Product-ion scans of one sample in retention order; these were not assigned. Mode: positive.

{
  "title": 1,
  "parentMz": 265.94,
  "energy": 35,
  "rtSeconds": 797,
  "peaks": [[168.12, 3], [190.82, 10], [192.08, 6], [243.08, 6], [248.55, 13], [249.19, 100]]
}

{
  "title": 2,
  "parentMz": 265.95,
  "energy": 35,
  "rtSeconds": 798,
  "peaks": [[168.16, 3], [191.12, 7], [243.07, 4], [249.08, 100]]
}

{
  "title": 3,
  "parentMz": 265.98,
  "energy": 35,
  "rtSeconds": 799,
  "peaks": [[168.11, 4], [191.18, 5], [192.18, 4], [243.07, 3], [249.05, 100]]
}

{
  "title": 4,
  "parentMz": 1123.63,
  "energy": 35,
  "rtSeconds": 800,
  "peaks": [[994.55, 6], [995.61, 5], [1037.67, 4], [1065.63, 100], [1066.62, 57], [1067.67, 15], [1095.62, 3], [1105.67, 23], [1106.68, 14], [1107.78, 4]]
}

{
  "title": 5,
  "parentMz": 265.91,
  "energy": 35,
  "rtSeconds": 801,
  "peaks": [[168.17, 3], [190.36, 4], [191.10, 6], [249.00, 100]]
}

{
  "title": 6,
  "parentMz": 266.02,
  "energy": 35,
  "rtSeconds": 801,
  "peaks": [[168.12, 5], [190.84, 10], [191.99, 3], [249.01, 100]]
}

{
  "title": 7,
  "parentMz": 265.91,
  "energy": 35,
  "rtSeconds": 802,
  "peaks": [[168.00, 5], [190.84, 10], [249.01, 100]]
}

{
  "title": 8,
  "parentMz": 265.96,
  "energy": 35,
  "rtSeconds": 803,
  "peaks": [[168.10, 6], [190.84, 11], [249.03, 100]]
}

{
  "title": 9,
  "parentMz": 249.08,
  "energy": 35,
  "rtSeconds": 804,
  "peaks": [[101.00, 5], [114.91, 30], [116.96, 12], [173.01, 100], [174.08, 4], [175.02, 7], [231.08, 5]]
}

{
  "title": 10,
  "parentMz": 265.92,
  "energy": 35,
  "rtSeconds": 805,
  "peaks": [[168.17, 4], [190.83, 15], [249.04, 100]]
}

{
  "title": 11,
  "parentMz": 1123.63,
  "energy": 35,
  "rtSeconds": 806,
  "peaks": [[994.55, 9], [995.56, 5], [1037.61, 4], [1065.63, 100], [1066.67, 59], [1067.70, 16], [1095.47, 3], [1105.60, 23], [1106.64, 17], [1107.68, 7]]
}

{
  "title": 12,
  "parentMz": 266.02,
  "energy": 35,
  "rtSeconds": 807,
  "peaks": [[168.01, 4], [191.15, 5], [249.03, 100]]
}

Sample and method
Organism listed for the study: Lotus japonicus
MS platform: LTQ-FT (Thermo Fisher Scientific)
Sample: tissue: leaf; organism: Lotus japonicus; ecotype: B-129
Project: Metabolic profiling of flavonoids in Lotus japonicus
Repository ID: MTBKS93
